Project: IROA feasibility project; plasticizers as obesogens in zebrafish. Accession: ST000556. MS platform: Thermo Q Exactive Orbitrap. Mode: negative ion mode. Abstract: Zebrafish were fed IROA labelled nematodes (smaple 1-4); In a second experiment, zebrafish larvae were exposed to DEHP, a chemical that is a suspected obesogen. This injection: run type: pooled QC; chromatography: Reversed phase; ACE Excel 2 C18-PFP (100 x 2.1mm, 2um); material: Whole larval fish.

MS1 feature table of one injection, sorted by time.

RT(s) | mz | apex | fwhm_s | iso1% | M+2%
393 | 233.029 | 6.6e4 | 2 | - | -
393 | 92.025 | 1.3e5 | 12 | 7 | -
394 | 283.069 | 2.4e5 | 2 | 10 | -
395 | 188.093 | 8.6e4 | 3 | 12 | -
396 | 142.087 | 1.6e5 | 3 | - | -
396 | 169.098 | 1.4e5 | 3 | 9 | -
397 | 286.090 | 1.1e5 | 2 | 14 | -
397 | 96.009 | 7.7e4 | 77 | - | -
399 | 199.061 | 9.4e4 | 2 | - | -
399 | 209.056 | 7.6e4 | 2 | - | -
399 | 149.028 | 7.0e4 | 2 | - | -
400 | 153.030 | 7.3e4 | 77 | - | -
400 | 238.969 | 8.9e4 | 2 | 7 | 17
401 | 186.077 | 8.4e4 | 4 | 7 | -
401 | 259.013 | 1.5e5 | 5 | 12 | -
401 | 131.071 | 3.0e5 | 5 | 7 | -
401 | 158.082 | 2.0e5 | 3 | 7 | -
401 | 115.076 | 7.1e4 | 5 | - | -
401 | 197.043 | 5.3e5 | 4 | 7 | 2
401 | 157.025 | 9.6e4 | 78 | - | -
401 | 171.041 | 8.6e4 | 71 | - | -
401 | 265.030 | 7.8e4 | 4 | - | -
402 | 137.036 | 1.2e5 | 91 | - | -
402 | 187.014 | 7.3e4 | 4 | - | -
402 | 147.066 | 1.8e5 | 2 | 9 | -
402 | 218.997 | 9.0e4 | 2 | - | -
403 | 92.025 | 1.2e5 | 11 | - | -
403 | 159.066 | 8.3e4 | 5 | - | -
404 | 144.066 | 3.0e5 | 3 | 8 | -
404 | 327.095 | 9.8e4 | 2 | 13 | -
404 | 225.087 | 1.5e5 | 3 | 13 | -
404 | 89.075 | 7.4e4 | 2 | - | -
405 | 143.071 | 2.3e5 | 2 | 8 | -
405 | 365.136 | 1.1e5 | 2 | 21 | -
405 | 88.899 | 6.5e4 | 2 | - | -
405 | 99.019 | 1.3e5 | 41 | - | -
405 | 315.084 | 8.0e4 | 2 | 19 | -
405 | 329.088 | 1.0e5 | 2 | 19 | -
405 | 296.124 | 7.5e4 | 2 | 19 | -
405 | 233.012 | 3.5e5 | 2 | 9 | 5
406 | 227.996 | 5.6e5 | 2 | 10 | 5
407 | 212.020 | 1.3e5 | 2 | 8 | -
407 | 168.030 | 8.2e4 | 2 | - | -
408 | 131.071 | 3.6e5 | 3 | 6 | -
408 | 92.025 | 1.3e5 | 10 | - | -
408 | 243.084 | 8.1e4 | 2 | - | -
409 | 284.088 | 1.3e5 | 2 | - | -
410 | 218.997 | 1.6e5 | 2 | 8 | -
410 | 187.108 | 1.3e5 | 2 | 10 | -
410 | 287.008 | 2.4e5 | 2 | 9 | -
410 | 215.009 | 1.3e5 | 3 | 14 | 20
410 | 337.091 | 7.7e4 | 2 | - | -
410 | 269.028 | 7.3e4 | 2 | - | -
410 | 218.049 | 1.4e5 | 2 | 19 | -
410 | 293.025 | 9.8e4 | 2 | 10 | -
411 | 231.135 | 1.0e5 | 2 | - | -
411 | 239.103 | 9.4e4 | 2 | 13 | -
411 | 98.024 | 1.6e5 | 101 | - | -
411 | 155.046 | 7.1e4 | 78 | - | -
411 | 92.007 | 7.3e4 | 19 | - | -
411 | 341.989 | 7.2e4 | 2 | 11 | -
412 | 298.000 | 1.7e5 | 2 | 10 | -
412 | 150.055 | 8.0e4 | 2 | - | -
412 | 129.019 | 8.9e4 | 4 | - | -
413 | 216.981 | 2.2e5 | 2 | 10 | -
413 | 206.046 | 1.4e5 | 2 | 14 | -
413 | 96.969 | 2.9e5 | 396 | - | -
413 | 219.077 | 1.2e5 | 2 | 12 | -
414 | 131.071 | 2.4e5 | 3 | 7 | -
414 | 108.020 | 9.7e4 | 100 | - | -
414 | 211.083 | 2.8e5 | 2 | 7 | -
414 | 195.052 | 2.8e5 | 2 | 7 | -
414 | 113.035 | 2.2e5 | 98 | - | -
415 | 269.064 | 2.7e5 | 2 | 12 | 4
415 | 331.034 | 6.5e4 | 2 | - | -
415 | 175.097 | 1.7e5 | 2 | 11 | -
415 | 176.039 | 1.5e5 | 3 | 13 | 8
416 | 274.003 | 4.3e5 | 2 | 10 | 4
416 | 99.019 | 1.1e5 | 27 | - | -
416 | 141.030 | 2.3e5 | 92 | - | -
416 | 111.020 | 1.5e5 | 102 | - | -
416 | 123.020 | 1.0e5 | 90 | - | -
417 | 79.956 | 1.2e5 | 3 | - | -
417 | 116.035 | 1.1e5 | 124 | - | -
417 | 230.950 | 8.6e4 | 4 | - | -
417 | 240.979 | 4.4e5 | 3 | 9 | 4
417 | 368.972 | 4.1e5 | 2 | 14 | 8
417 | 93.034 | 3.4e5 | 3 | 7 | -
417 | 284.969 | 1.8e5 | 3 | 11 | -
417 | 302.949 | 1.8e5 | 3 | 11 | -
417 | 308.966 | 1.2e5 | 3 | 6 | -
417 | 175.061 | 8.3e4 | 2 | - | -
417 | 229.119 | 3.7e5 | 2 | 12 | -
417 | 173.227 | 9.5e4 | 3 | - | -
417 | 211.059 | 8.9e4 | 2 | - | -
417 | 232.976 | 6.9e4 | 4 | - | -
418 | 258.007 | 7.6e4 | 2 | - | -
418 | 95.025 | 6.8e4 | 21 | - | -
418 | 92.025 | 1.1e5 | 12 | - | -
418 | 172.751 | 7.7e4 | 3 | - | -
418 | 309.110 | 1.1e5 | 2 | 15 | -
419 | 226.069 | 7.4e4 | 3 | - | -
419 | 156.067 | 1.1e5 | 3 | 7 | -
420 | 112.004 | 6.6e4 | 23 | - | -
420 | 356.099 | 1.7e5 | 2 | 18 | -
420 | 259.129 | 7.2e4 | 2 | 14 | -
421 | 161.082 | 9.3e4 | 2 | - | -
421 | 89.024 | 1.8e5 | 20 | - | -
421 | 92.007 | 7.1e4 | 7 | - | -
422 | 167.032 | 4.3e5 | 2 | 5 | -
422 | 255.044 | 2.3e5 | 2 | 12 | 5
422 | 213.038 | 1.8e5 | 2 | - | -
422 | 229.002 | 1.7e5 | 2 | 6 | -
422 | 229.155 | 1.1e5 | 2 | 9 | -
422 | 232.976 | 1.1e5 | 2 | 8 | -
422 | 235.020 | 1.0e5 | 2 | - | -
422 | 83.050 | 7.6e4 | 2 | - | -
422 | 107.025 | 1.3e5 | 92 | - | -
422 | 141.056 | 6.6e4 | 2 | - | -
423 | 92.007 | 7.0e4 | 6 | - | -
424 | 261.007 | 7.1e4 | 2 | - | -
424 | 149.048 | 7.9e4 | 3 | - | -
424 | 269.064 | 3.1e5 | 2 | 10 | -
424 | 292.086 | 1.4e5 | 2 | 13 | 8
425 | 233.013 | 9.7e4 | 4 | - | -
425 | 161.082 | 1.2e5 | 2 | 8 | -
426 | 226.069 | 1.0e5 | 2 | - | -
426 | 227.104 | 1.1e5 | 2 | 11 | -
427 | 83.025 | 5.5e5 | 100 | - | -
427 | 209.009 | 8.1e4 | 2 | 14 | -
427 | 321.058 | 7.4e4 | 2 | 15 | -
428 | 126.056 | 1.2e5 | 2 | 8 | -
428 | 269.064 | 5.1e5 | 2 | 12 | 3
428 | 331.034 | 9.3e4 | 2 | - | -
428 | 237.054 | 8.6e4 | 2 | 11 | 39
428 | 337.052 | 8.0e4 | 2 | 18 | -
428 | 259.035 | 6.6e4 | 2 | - | -
428 | 219.051 | 6.9e4 | 2 | - | -
430 | 216.981 | 3.4e5 | 2 | 8 | 3
430 | 397.221 | 8.3e4 | 2 | 16 | -
430 | 259.129 | 1.4e5 | 2 | 15 | -
430 | 171.066 | 9.3e4 | 2 | - | -
430 | 175.097 | 1.3e5 | 3 | 9 | -
430 | 180.973 | 1.3e5 | 80 | - | -
430 | 92.025 | 1.1e5 | 2 | - | -
431 | 227.996 | 2.1e5 | 2 | 10 | 6
431 | 253.119 | 1.1e5 | 2 | 12 | -
433 | 260.024 | 5.2e5 | 2 | 8 | 3
433 | 199.061 | 8.1e4 | 2 | - | -
433 | 190.928 | 1.3e5 | 80 | - | -
434 | 157.051 | 2.9e5 | 2 | 8 | -
434 | 151.051 | 1.5e5 | 2 | - | -
434 | 219.088 | 1.1e5 | 2 | 9 | -
434 | 92.025 | 1.0e5 | 5 | - | -
434 | 285.048 | 7.8e4 | 2 | - | -
434 | 263.040 | 6.7e4 | 2 | - | -
434 | 229.155 | 6.6e4 | 2 | - | -
434 | 110.036 | 6.8e4 | 98 | - | -
435 | 167.038 | 7.1e4 | 2 | - | -
436 | 190.054 | 5.6e5 | 2 | 11 | 4
436 | 247.119 | 1.4e5 | 2 | 14 | -
437 | 115.076 | 9.7e4 | 4 | - | -
437 | 92.025 | 9.2e4 | 2 | - | -
437 | 198.045 | 7.1e4 | 4 | - | -
437 | 203.996 | 3.8e5 | 2 | 7 | 5
437 | 131.071 | 3.3e5 | 5 | 9 | -
437 | 187.014 | 1.5e5 | 4 | 7 | 32
437 | 262.986 | 1.4e5 | 2 | 14 | -
437 | 224.104 | 6.6e4 | 4 | - | -
437 | 160.842 | 6.5e4 | 7 | - | -
438 | 259.012 | 2.5e5 | 5 | 11 | 2
438 | 281.101 | 1.5e5 | 3 | 15 | -
438 | 186.077 | 1.4e5 | 4 | 11 | -
438 | 265.030 | 1.2e5 | 4 | 10 | -
438 | 257.061 | 1.2e5 | 2 | 10 | -
438 | 245.103 | 8.1e4 | 2 | - | -
438 | 113.061 | 1.1e5 | 5 | - | -
438 | 246.992 | 9.9e4 | 2 | - | -
438 | 99.045 | 1.5e5 | 2 | - | -
438 | 257.100 | 7.2e4 | 2 | - | -
438 | 143.035 | 6.9e4 | 2 | - | -
439 | 127.040 | 2.9e5 | 2 | 6 | -
439 | 143.071 | 2.1e5 | 4 | 9 | -
439 | 247.119 | 1.2e5 | 2 | 17 | -
439 | 125.061 | 2.0e5 | 2 | 7 | -
440 | 281.112 | 9.2e4 | 2 | 13 | -
441 | 245.103 | 7.5e4 | 2 | - | -
441 | 187.061 | 2.1e5 | 2 | 10 | -
441 | 230.049 | 9.2e4 | 2 | 11 | -
441 | 200.038 | 7.9e4 | 3 | - | -
442 | 123.902 | 8.2e4 | 18 | - | -
442 | 242.013 | 7.5e4 | 2 | - | -
442 | 257.100 | 9.2e4 | 2 | 15 | -
442 | 92.025 | 9.8e4 | 12 | - | -
442 | 251.103 | 7.3e4 | 2 | - | -
443 | 381.104 | 4.9e5 | 2 | 15 | 3
443 | 247.045 | 4.7e5 | 2 | 9 | -
443 | 230.997 | 1.5e5 | 2 | 9 | -
443 | 421.042 | 1.0e5 | 2 | 21 | 51
443 | 225.063 | 9.5e4 | 2 | - | -
443 | 237.016 | 8.9e4 | 2 | - | -
443 | 315.031 | 8.0e4 | 2 | - | -
443 | 180.054 | 8.0e4 | 2 | - | -
443 | 247.029 | 7.9e4 | 2 | - | -
443 | 124.051 | 7.4e4 | 97 | - | -
443 | 309.015 | 7.1e4 | 2 | - | -
443 | 215.092 | 2.2e5 | 2 | 9 | -
443 | 276.956 | 1.8e5 | 3 | 8 | 79
443 | 264.034 | 8.5e4 | 2 | - | -
443 | 242.943 | 2.1e5 | 78 | 8 | -
443 | 164.927 | 1.6e5 | 79 | - | -
443 | 146.939 | 1.0e5 | 80 | - | -
443 | 127.051 | 8.2e4 | 96 | - | -
444 | 124.040 | 3.6e5 | 3 | 7 | -
444 | 271.076 | 9.2e4 | 2 | 13 | -
445 | 247.119 | 7.7e4 | 2 | - | -
445 | 262.033 | 9.8e4 | 2 | 12 | -
446 | 110.024 | 7.5e4 | 7 | - | -
446 | 370.077 | 2.4e5 | 2 | 20 | -
446 | 151.040 | 1.4e5 | 3 | - | -
446 | 317.032 | 7.1e4 | 2 | 12 | -
447 | 246.992 | 3.3e5 | 2 | 8 | 3
447 | 283.080 | 1.8e5 | 2 | 14 | -
447 | 216.981 | 1.1e5 | 2 | - | -
447 | 179.046 | 1.1e5 | 2 | 7 | -
447 | 204.030 | 8.3e4 | 2 | 13 | -
448 | 201.077 | 1.8e5 | 2 | 9 | -
448 | 172.097 | 1.1e5 | 2 | 10 | -
448 | 157.051 | 9.4e4 | 2 | - | -
448 | 267.135 | 8.7e4 | 2 | 16 | -
448 | 257.065 | 5.7e5 | 2 | 10 | 2
448 | 249.039 | 5.1e5 | 2 | 12 | 2
448 | 319.033 | 1.0e5 | 2 | 13 | -
448 | 311.008 | 9.9e4 | 2 | 12 | -
448 | 239.009 | 8.4e4 | 2 | 13 | 29
448 | 385.091 | 7.7e4 | 2 | 20 | -
449 | 202.109 | 1.3e5 | 2 | - | -
449 | 171.067 | 9.3e4 | 2 | - | -
449 | 317.025 | 6.5e4 | 2 | - | -
449 | 207.113 | 1.7e5 | 2 | 13 | -
449 | 233.013 | 7.3e4 | 2 | - | -
449 | 229.155 | 1.7e5 | 2 | 12 | -
449 | 221.093 | 1.4e5 | 2 | 13 | -
449 | 343.068 | 1.7e5 | 2 | 19 | -
449 | 131.071 | 1.2e5 | 2 | - | -
450 | 132.868 | 2.6e5 | 19 | - | -
450 | 247.119 | 1.4e5 | 2 | 11 | -
450 | 136.863 | 8.9e4 | 19 | - | -
450 | 287.045 | 4.6e5 | 2 | 13 | -
450 | 134.865 | 2.6e5 | 19 | - | -
450 | 212.002 | 1.3e5 | 2 | 12 | -
450 | 301.069 | 1.3e5 | 2 | 10 | -
450 | 355.031 | 9.2e4 | 2 | 8 | -
450 | 429.173 | 3.9e5 | 1 | 25 | -
450 | 239.069 | 2.7e5 | 2 | 11 | 32
450 | 293.063 | 2.4e5 | 2 | 12 | -
450 | 407.193 | 1.7e5 | 1 | 25 | -
450 | 315.069 | 1.6e5 | 2 | 13 | -
450 | 185.082 | 1.5e5 | 2 | 8 | -
450 | 261.051 | 1.3e5 | 2 | 12 | 32
450 | 451.157 | 1.3e5 | 1 | 24 | -
450 | 445.140 | 1.2e5 | 1 | 19 | -
450 | 92.007 | 9.1e4 | 36 | - | -
450 | 467.119 | 6.6e4 | 2 | - | -
451 | 136.051 | 1.3e5 | 85 | - | -
451 | 145.051 | 1.1e5 | 2 | - | -
451 | 99.019 | 9.3e4 | 27 | - | -
451 | 209.068 | 4.6e5 | 2 | 9 | -
452 | 189.113 | 5.4e5 | 3 | 12 | -
452 | 228.981 | 2.6e5 | 2 | 8 | -
452 | 231.088 | 9.7e4 | 2 | - | -
452 | 411.125 | 7.4e4 | 2 | 16 | -
452 | 157.051 | 3.5e5 | 2 | 8 | -
452 | 121.030 | 1.6e5 | 2 | - | -
452 | 208.061 | 1.0e5 | 2 | - | -
452 | 249.038 | 9.5e4 | 2 | - | -
452 | 182.054 | 7.8e4 | 2 | - | -
452 | 187.097 | 4.2e5 | 5 | 10 | -
453 | 169.051 | 1.6e5 | 2 | - | -
453 | 230.013 | 2.7e5 | 2 | 9 | 4
453 | 158.979 | 8.6e4 | 79 | - | -
453 | 89.024 | 1.8e5 | 67 | - | -
454 | 261.007 | 8.7e4 | 2 | - | -
454 | 92.025 | 9.1e4 | 8 | - | -
454 | 175.959 | 7.8e4 | 79 | - | -
454 | 172.098 | 1.2e5 | 2 | 9 | -
455 | 309.119 | 6.7e4 | 2 | 16 | -
455 | 222.077 | 3.8e5 | 2 | 13 | -
455 | 199.058 | 2.6e5 | 2 | 6 | -
455 | 215.092 | 5.3e5 | 2 | 10 | -
455 | 188.093 | 2.8e5 | 2 | - | -
455 | 171.067 | 1.9e5 | 2 | 7 | -
456 | 113.024 | 4.3e5 | 2 | 5 | -
456 | 257.065 | 3.6e5 | 2 | 10 | 2
456 | 245.103 | 1.1e5 | 2 | 9 | -
456 | 246.992 | 1.1e5 | 2 | 10 | -
456 | 319.034 | 6.9e4 | 2 | - | -
456 | 144.045 | 9.4e4 | 2 | - | -
457 | 168.067 | 1.0e5 | 2 | 12 | -
457 | 145.087 | 7.9e4 | 2 | - | -
458 | 227.104 | 9.0e4 | 2 | - | -
458 | 336.060 | 7.6e4 | 3 | 26 | -
458 | 200.986 | 7.3e4 | 2 | - | -
458 | 187.061 | 7.3e4 | 3 | - | -
458 | 260.032 | 7.0e4 | 1 | - | -
458 | 230.103 | 1.6e5 | 2 | 11 | -
458 | 157.051 | 1.4e5 | 3 | - | -
458 | 224.002 | 1.3e5 | 2 | - | -
458 | 113.060 | 9.7e4 | 3 | - | -
458 | 335.136 | 9.7e4 | 1 | - | -
458 | 264.061 | 9.0e4 | 3 | - | -
458 | 274.089 | 5.8e5 | 3 | 24 | -
458 | 122.036 | 1.6e5 | 83 | - | -
458 | 243.087 | 7.5e4 | 3 | - | -
458 | 443.211 | 3.9e5 | 2 | 24 | -
458 | 413.209 | 3.4e5 | 1 | 34 | 8
458 | 205.095 | 2.8e5 | 2 | - | -
458 | 132.995 | 1.6e5 | 3 | - | -
458 | 435.193 | 1.1e5 | 2 | 40 | -
458 | 231.087 | 9.0e4 | 2 | - | -
458 | 273.097 | 8.5e4 | 2 | - | -
458 | 301.060 | 7.4e4 | 2 | - | -
458 | 74.024 | 7.2e4 | 1 | - | -
459 | 417.205 | 3.7e5 | 2 | - | -
459 | 116.050 | 3.6e5 | 2 | - | -
459 | 210.088 | 3.4e5 | 2 | - | -
459 | 239.059 | 2.4e5 | 3 | 19 | 39
459 | 439.187 | 1.6e5 | 2 | - | -
459 | 152.047 | 1.6e5 | 83 | - | -
459 | 293.115 | 1.2e5 | 2 | - | -
459 | 420.223 | 1.2e5 | 2 | - | -
459 | 124.077 | 1.2e5 | 2 | - | -
459 | 252.106 | 9.2e4 | 2 | - | -
459 | 508.180 | 9.0e4 | 3 | - | -
459 | 142.066 | 8.9e4 | 2 | - | -
459 | 242.078 | 8.7e4 | 3 | - | -
459 | 218.104 | 8.2e4 | 2 | - | -
459 | 129.031 | 7.3e4 | 25 | - | -
459 | 175.097 | 3.7e5 | 2 | 11 | -
459 | 165.019 | 2.6e5 | 3 | - | -
459 | 215.116 | 2.0e5 | 2 | - | -
459 | 109.041 | 2.0e5 | 98 | - | -
459 | 125.036 | 1.8e5 | 97 | - | -
459 | 289.121 | 1.8e5 | 1 | - | -
459 | 250.095 | 1.7e5 | 3 | - | -
459 | 133.014 | 1.5e5 | 3 | - | -
459 | 212.113 | 1.2e5 | 2 | - | -
459 | 491.125 | 1.2e5 | 3 | 51 | -
459 | 332.124 | 1.2e5 | 2 | - | -
459 | 259.119 | 1.1e5 | 2 | - | -
459 | 203.384 | 9.1e4 | 1 | - | -
459 | 181.014 | 8.7e4 | 2 | - | -
459 | 660.247 | 8.5e4 | 2 | 37 | -
459 | 450.226 | 8.3e4 | 3 | - | -
459 | 219.077 | 8.3e4 | 2 | - | -
459 | 315.059 | 6.9e4 | 3 | - | -
459 | 126.031 | 6.6e4 | 72 | - | -
459 | 143.046 | 6.6e4 | 92 | - | -
459 | 249.087 | 2.4e5 | 2 | - | -
459 | 428.241 | 2.0e5 | 2 | - | -
459 | 666.266 | 6.9e4 | 3 | 23 | -
459 | 167.082 | 6.7e4 | 2 | - | -
459 | 451.229 | 4.1e5 | 3 | - | -
459 | 430.156 | 2.9e5 | 3 | - | -
459 | 205.087 | 2.9e5 | 2 | - | -
459 | 260.125 | 1.9e5 | 3 | - | -
459 | 502.160 | 1.4e5 | 3 | - | -
459 | 285.062 | 1.3e5 | 2 | 12 | -
459 | 106.041 | 3.4e5 | 86 | - | -
459 | 328.097 | 3.2e5 | 1 | 14 | -
459 | 281.102 | 1.3e5 | 3 | - | -
459 | 339.166 | 1.3e5 | 2 | 14 | -
459 | 140.047 | 9.1e4 | 74 | - | -
459 | 228.980 | 8.5e4 | 2 | - | -
459 | 97.040 | 7.2e4 | 95 | - | -
459 | 148.051 | 6.7e4 | 56 | - | -
459 | 270.007 | 6.6e4 | 1 | - | -
459 | 671.286 | 6.5e4 | 2 | - | -
460 | 305.032 | 5.3e5 | 2 | 13 | -
460 | 88.003 | 4.5e5 | 27 | - | -
460 | 269.066 | 1.3e5 | 2 | 19 | -
460 | 263.039 | 8.9e4 | 4 | - | -
460 | 92.025 | 8.8e4 | 8 | - | -
460 | 134.036 | 7.1e4 | 75 | - | -
460 | 261.134 | 1.8e5 | 2 | - | -
460 | 243.032 | 9.3e4 | 2 | - | -
460 | 222.992 | 8.6e4 | 2 | - | -
460 | 261.041 | 2.6e5 | 4 | - | -
460 | 257.104 | 2.4e5 | 2 | 20 | -
460 | 344.077 | 1.4e5 | 4 | - | -
460 | 144.045 | 1.2e5 | 2 | - | -
460 | 112.999 | 9.5e4 | 57 | - | -
460 | 333.041 | 2.0e5 | 4 | 21 | -
461 | 339.056 | 1.0e5 | 3 | 21 | -
461 | 202.071 | 7.1e4 | 3 | - | -
461 | 97.004 | 6.6e4 | 5 | - | -
461 | 245.103 | 1.8e5 | 2 | 13 | -
461 | 247.028 | 1.1e5 | 2 | - | -
461 | 375.155 | 7.4e4 | 2 | 28 | -
462 | 229.025 | 1.2e5 | 2 | - | -
